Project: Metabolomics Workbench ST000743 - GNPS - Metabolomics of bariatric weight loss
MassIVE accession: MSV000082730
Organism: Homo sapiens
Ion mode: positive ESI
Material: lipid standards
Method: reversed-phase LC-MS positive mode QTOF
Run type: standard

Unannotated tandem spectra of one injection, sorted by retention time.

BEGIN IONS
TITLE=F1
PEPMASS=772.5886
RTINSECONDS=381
579.538 8
580.539 13
581.540 65
582.542 38
583.546 100
755.554 23
772.589 41
END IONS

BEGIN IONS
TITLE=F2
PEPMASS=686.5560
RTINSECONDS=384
149.023 29
167.033 8
205.083 8
261.148 4
279.159 37
391.284 100
413.287 9
441.320 7
523.473 32
686.554 44
END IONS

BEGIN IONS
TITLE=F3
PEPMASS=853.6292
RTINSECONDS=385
88.116 5
413.276 6
579.527 15
579.550 7
580.534 30
766.535 10
793.487 41
793.529 7
795.503 100
795.557 11
END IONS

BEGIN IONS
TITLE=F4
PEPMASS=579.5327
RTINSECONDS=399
301.140 100
579.532 78
END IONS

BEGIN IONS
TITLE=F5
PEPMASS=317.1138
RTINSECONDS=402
59.062 2
88.112 3
98.974 2
128.954 3
254.981 2
256.963 16
258.248 3
264.248 2
282.253 5
299.180 2
300.145 2
300.268 2
300.293 2
317.115 100
END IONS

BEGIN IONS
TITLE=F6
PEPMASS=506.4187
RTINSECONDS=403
59.064 6
88.114 23
115.084 1
116.106 2
116.144 11
317.240 5
325.173 4
393.300 3
471.232 4
471.246 3
488.385 6
489.295 1
489.415 7
506.418 100
END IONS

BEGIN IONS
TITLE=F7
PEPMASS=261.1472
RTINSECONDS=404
59.064 5
98.976 100
140.000 97
141.004 65
158.994 34
159.025 34
159.996 52
160.038 17
201.064 82
END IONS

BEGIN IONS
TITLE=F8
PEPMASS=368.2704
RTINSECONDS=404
88.112 100
89.116 47
90.094 6
90.121 8
102.097 5
149.013 4
166.988 8
199.962 35
281.097 23
323.305 6
323.321 4
END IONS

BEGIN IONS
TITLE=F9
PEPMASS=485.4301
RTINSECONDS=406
59.063 31
301.124 2
383.123 4
384.332 5
485.430 100
END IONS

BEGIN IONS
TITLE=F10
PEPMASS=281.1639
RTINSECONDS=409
149.023 56
150.026 83
151.028 100
206.089 9
207.091 20
281.165 29
END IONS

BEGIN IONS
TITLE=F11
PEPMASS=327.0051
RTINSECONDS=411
57.071 7
59.064 6
98.983 100
152.054 9
174.991 46
215.033 28
229.100 7
233.025 11
233.039 7
251.001 82
251.046 35
327.002 44
END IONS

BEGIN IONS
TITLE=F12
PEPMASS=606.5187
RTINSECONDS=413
59.062 12
266.193 2
588.417 6
606.522 100
END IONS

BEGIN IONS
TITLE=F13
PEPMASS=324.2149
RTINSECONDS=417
57.073 3
59.056 3
86.097 5
88.118 4
102.131 2
149.023 32
205.084 20
231.158 3
279.162 28
306.254 4
307.165 6
307.214 5
307.254 8
324.215 100
END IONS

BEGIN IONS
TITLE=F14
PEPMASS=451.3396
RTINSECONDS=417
59.062 31
60.066 8
60.085 2
102.127 2
173.080 3
173.087 2
301.146 2
356.068 2
392.280 3
451.345 100
END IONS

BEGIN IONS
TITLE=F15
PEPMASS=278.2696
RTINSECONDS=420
98.975 20
149.022 100
158.011 36
205.084 47
218.028 5
218.066 5
243.120 7
261.246 5
END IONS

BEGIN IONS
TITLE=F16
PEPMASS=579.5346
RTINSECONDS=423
301.140 56
579.533 100
END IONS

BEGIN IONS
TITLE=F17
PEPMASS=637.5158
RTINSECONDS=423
59.063 7
86.072 20
533.445 1
534.519 2
536.513 1
536.523 3
537.536 5
538.510 1
538.542 6
637.509 100
END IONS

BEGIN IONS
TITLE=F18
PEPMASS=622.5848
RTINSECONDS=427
59.067 3
71.062 52
264.265 6
534.542 11
534.561 6
535.534 35
622.576 100
END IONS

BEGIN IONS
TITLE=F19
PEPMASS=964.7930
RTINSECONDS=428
413.264 20
574.516 100
964.789 60
END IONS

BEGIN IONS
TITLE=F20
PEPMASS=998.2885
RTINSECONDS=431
221.084 1
266.998 1
281.050 4
297.081 1
341.017 3
355.069 12
371.100 15
415.039 1
429.088 10
445.119 10
503.106 6
519.140 2
963.248 10
998.286 100
END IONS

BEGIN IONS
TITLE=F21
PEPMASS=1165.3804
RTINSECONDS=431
725.508 8
784.581 100
785.585 4
1165.376 90
END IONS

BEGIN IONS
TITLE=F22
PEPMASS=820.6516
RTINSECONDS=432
184.072 11
762.597 100
820.651 21
END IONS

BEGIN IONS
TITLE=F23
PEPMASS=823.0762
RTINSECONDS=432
184.072 9
763.585 5
763.615 6
764.602 100
784.579 6
785.582 10
823.070 31
END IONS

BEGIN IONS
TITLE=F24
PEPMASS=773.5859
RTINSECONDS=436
184.072 13
601.511 7
725.503 13
762.597 100
773.589 26
END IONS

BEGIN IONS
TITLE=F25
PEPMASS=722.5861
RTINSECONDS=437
579.533 12
580.538 16
581.541 100
END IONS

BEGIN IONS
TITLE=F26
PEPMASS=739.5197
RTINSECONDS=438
543.176 4
556.507 2
568.208 3
579.531 25
580.538 1
581.538 1
581.548 1
586.219 7
586.256 1
680.505 6
715.429 2
718.002 1
739.527 100
END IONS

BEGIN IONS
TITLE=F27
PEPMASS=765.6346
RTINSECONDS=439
184.074 42
185.077 16
186.078 12
579.533 13
580.535 100
END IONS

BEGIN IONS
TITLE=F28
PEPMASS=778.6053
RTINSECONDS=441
579.534 39
720.552 23
743.621 3
778.604 100
END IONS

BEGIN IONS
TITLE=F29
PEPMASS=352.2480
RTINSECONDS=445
74.099 100
352.247 45
END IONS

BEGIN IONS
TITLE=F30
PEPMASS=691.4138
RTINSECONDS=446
301.141 29
413.267 100
691.419 34
END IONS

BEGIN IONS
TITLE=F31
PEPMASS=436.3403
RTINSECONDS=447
113.135 6
149.021 100
167.029 14
235.064 22
261.040 17
377.118 21
377.136 65
391.280 83
391.299 14
391.322 7
419.305 15
END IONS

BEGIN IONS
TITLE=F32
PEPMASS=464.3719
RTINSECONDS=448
74.098 58
207.038 4
223.065 6
341.015 3
382.397 3
405.311 3
429.094 5
431.070 3
431.089 6
447.135 6
464.372 100
END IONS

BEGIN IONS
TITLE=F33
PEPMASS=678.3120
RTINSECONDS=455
580.535 100
661.432 45
END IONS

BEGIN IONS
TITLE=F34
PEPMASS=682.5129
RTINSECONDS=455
496.267 7
497.272 9
552.330 8
553.335 15
608.394 6
609.397 28
665.458 100
END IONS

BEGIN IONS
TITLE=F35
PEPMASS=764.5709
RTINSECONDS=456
102.128 16
184.074 2
495.263 1
551.325 2
579.534 26
607.392 4
663.451 12
764.571 100
END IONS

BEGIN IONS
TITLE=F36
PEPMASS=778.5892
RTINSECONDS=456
116.082 2
116.143 11
221.046 4
473.308 2
473.331 5
553.324 4
579.531 11
664.454 3
665.439 3
665.471 4
725.593 2
743.623 17
760.507 3
778.591 100
END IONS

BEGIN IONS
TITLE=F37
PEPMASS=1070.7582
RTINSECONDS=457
607.390 11
663.454 100
680.482 32
1070.754 16
END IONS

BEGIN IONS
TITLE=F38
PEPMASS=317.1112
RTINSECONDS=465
128.955 1
256.963 22
257.100 2
282.258 2
298.887 1
300.260 1
317.115 100
END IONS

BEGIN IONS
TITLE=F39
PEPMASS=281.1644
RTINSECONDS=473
121.028 4
149.023 56
150.026 92
151.028 100
205.084 4
206.088 8
207.091 23
281.165 31
END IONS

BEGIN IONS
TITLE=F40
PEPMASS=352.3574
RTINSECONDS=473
74.098 47
279.096 3
352.357 100
END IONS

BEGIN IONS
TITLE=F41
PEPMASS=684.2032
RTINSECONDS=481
147.065 1
207.030 2
221.084 4
266.998 1
281.049 2
295.103 1
341.016 13
355.068 10
400.979 1
429.088 22
684.202 100
END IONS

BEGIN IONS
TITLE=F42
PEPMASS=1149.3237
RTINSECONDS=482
355.069 5
356.071 4
371.100 5
372.104 6
373.114 4
429.102 4
431.079 2
446.116 2
1089.339 8
1089.522 2
1098.254 6
1114.284 11
1114.328 5
1149.313 100
END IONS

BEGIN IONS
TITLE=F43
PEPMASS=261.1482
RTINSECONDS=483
54.988 5
98.976 100
99.984 45
140.003 27
141.001 23
141.046 23
158.992 8
160.034 65
200.058 27
END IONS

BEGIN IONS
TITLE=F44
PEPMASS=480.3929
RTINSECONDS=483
88.113 77
89.117 21
167.993 15
281.051 5
439.336 7
462.258 5
463.144 9
480.394 100
END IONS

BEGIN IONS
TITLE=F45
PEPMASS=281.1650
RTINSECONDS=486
149.023 53
150.026 82
151.028 100
206.090 8
207.092 20
281.164 26
END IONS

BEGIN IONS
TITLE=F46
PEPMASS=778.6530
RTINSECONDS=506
221.048 10
237.044 4
461.295 5
473.325 18
491.343 5
579.530 6
725.606 7
743.622 84
761.634 14
778.657 100
END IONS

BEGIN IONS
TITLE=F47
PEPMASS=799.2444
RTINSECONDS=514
59.062 5
149.022 3
279.162 2
391.266 4
391.286 14
392.289 11
736.893 2
737.418 3
738.933 3
739.044 2
739.422 2
739.464 4
766.510 2
799.239 100
END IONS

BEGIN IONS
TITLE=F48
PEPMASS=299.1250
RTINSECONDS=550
57.072 5
96.952 11
130.938 81
150.023 8
151.029 9
153.011 6
180.979 6
187.000 100
208.093 6
243.061 52
281.005 7
282.259 5
299.127 71
END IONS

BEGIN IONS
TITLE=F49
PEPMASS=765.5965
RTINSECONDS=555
580.534 18
680.619 65
683.628 4
703.605 6
765.589 100
END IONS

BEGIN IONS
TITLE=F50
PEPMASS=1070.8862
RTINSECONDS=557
413.266 76
680.617 87
1070.900 100
END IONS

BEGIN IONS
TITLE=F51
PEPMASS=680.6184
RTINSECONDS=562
495.265 6
551.328 7
607.390 10
663.452 41
680.621 100
END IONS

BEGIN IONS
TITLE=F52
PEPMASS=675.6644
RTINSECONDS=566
360.351 13
640.627 100
675.665 14
END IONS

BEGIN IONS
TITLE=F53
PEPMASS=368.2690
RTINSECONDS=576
88.113 99
89.116 48
90.120 8
199.965 4
323.316 7
368.264 100
END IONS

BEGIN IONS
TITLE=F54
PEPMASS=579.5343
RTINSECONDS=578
301.140 100
579.532 25
END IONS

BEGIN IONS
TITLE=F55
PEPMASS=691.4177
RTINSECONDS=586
301.140 34
413.266 100
691.415 37
END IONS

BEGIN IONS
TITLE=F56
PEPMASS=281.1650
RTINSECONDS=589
149.023 56
150.026 80
151.028 100
206.089 9
207.091 20
281.165 27
END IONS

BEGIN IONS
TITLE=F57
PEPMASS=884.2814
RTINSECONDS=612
578.814 2
579.820 22
580.826 20
581.833 8
610.872 1
611.878 12
612.884 9
613.887 3
884.280 100
END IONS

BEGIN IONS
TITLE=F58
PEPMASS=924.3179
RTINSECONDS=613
59.065 56
743.459 34
784.583 61
819.948 35
820.458 35
828.659 27
842.534 27
863.987 100
864.366 82
864.427 45
886.387 55
888.371 74
889.756 37
921.370 28
END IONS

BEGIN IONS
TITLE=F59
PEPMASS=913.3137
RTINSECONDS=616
607.849 2
608.857 23
609.864 13
610.865 2
611.878 2
612.885 13
613.891 7
913.318 100
END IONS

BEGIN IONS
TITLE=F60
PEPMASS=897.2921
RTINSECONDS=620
591.817 1
592.832 10
593.839 11
594.843 10
595.851 6
596.855 4
597.857 2
608.860 6
609.865 6
610.872 5
611.881 3
612.881 2
613.891 1
897.293 100
END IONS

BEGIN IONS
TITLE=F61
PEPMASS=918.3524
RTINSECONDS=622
611.928 5
612.883 31
613.889 100
614.897 31
615.521 5
615.893 7
915.421 5
918.348 93
END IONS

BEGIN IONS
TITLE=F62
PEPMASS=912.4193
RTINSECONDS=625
606.848 9
607.853 88
608.860 100
609.866 93
610.871 71
611.878 52
612.884 33
613.890 14
END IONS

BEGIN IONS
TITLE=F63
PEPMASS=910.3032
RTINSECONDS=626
604.836 1
605.840 14
606.848 16
607.853 16
608.860 12
609.865 10
610.871 9
611.877 7
612.884 3
613.898 2
910.303 100
END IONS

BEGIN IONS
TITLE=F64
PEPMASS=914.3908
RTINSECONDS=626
608.858 12
609.866 91
610.873 100
611.878 83
612.886 53
613.892 23
END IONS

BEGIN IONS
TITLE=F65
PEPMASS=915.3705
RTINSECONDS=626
609.868 15
610.873 97
611.880 100
612.885 74
613.892 34
614.895 5
END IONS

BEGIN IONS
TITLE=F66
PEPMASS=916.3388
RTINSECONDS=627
610.873 11
611.879 59
612.886 56
613.891 32
614.896 5
916.338 100
END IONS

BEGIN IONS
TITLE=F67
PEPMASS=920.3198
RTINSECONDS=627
613.893 11
614.896 25
615.899 29
616.901 2
920.331 100
END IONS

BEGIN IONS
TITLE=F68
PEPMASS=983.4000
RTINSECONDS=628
88.112 6
743.468 1
846.521 2
914.577 2
920.590 3
923.296 24
923.331 25
923.599 3
924.282 2
924.310 7
924.340 2
924.365 2
925.306 16
983.394 100
END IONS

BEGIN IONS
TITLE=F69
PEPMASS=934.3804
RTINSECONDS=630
613.888 20
614.894 2
628.912 3
629.917 39
630.923 3
934.378 100
END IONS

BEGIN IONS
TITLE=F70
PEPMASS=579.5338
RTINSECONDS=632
301.140 100
579.534 11
END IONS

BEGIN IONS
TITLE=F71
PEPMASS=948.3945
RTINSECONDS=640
611.880 7
612.886 8
613.891 3
642.932 1
643.933 19
644.941 15
645.949 5
948.396 100
END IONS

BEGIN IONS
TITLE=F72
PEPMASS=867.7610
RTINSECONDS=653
579.531 71
580.535 100
END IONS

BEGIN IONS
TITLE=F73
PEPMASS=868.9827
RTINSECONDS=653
579.532 46
580.535 96
581.538 100
END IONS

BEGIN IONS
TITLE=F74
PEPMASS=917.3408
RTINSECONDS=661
611.877 4
612.885 38
613.890 19
614.886 2
917.345 100
END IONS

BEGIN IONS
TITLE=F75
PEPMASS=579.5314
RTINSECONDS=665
301.141 100
579.532 34
END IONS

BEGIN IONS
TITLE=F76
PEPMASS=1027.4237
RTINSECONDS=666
633.904 3
633.927 14
634.934 76
635.926 4
635.939 6
759.979 10
760.018 19
761.030 9
899.781 15
899.806 15
899.845 5
967.775 4
1027.435 100
END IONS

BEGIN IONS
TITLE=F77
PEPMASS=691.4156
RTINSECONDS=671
301.141 32
413.266 100
691.416 38
END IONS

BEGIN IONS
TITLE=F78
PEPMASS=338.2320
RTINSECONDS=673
59.063 100
60.064 17
60.083 21
69.070 4
88.111 5
205.083 6
253.055 6
256.257 7
279.158 7
280.100 6
END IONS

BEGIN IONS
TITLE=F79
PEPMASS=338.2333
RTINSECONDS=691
59.062 100
60.065 17
60.083 24
149.022 9
303.303 6
321.316 5
END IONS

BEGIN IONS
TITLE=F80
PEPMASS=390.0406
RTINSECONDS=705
88.114 22
149.024 47
276.894 68
294.905 88
329.949 15
329.964 15
330.038 19
349.061 49
355.068 100
355.283 41
373.093 28
373.223 28
373.257 16
373.320 30
END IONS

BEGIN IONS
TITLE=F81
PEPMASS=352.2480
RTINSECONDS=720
74.098 100
352.249 55
END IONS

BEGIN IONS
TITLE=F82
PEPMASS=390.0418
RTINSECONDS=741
88.113 28
149.022 45
276.890 64
279.160 25
294.911 79
302.136 23
329.946 37
332.031 27
349.050 40
355.073 100
355.250 34
355.281 65
373.093 33
373.258 47
END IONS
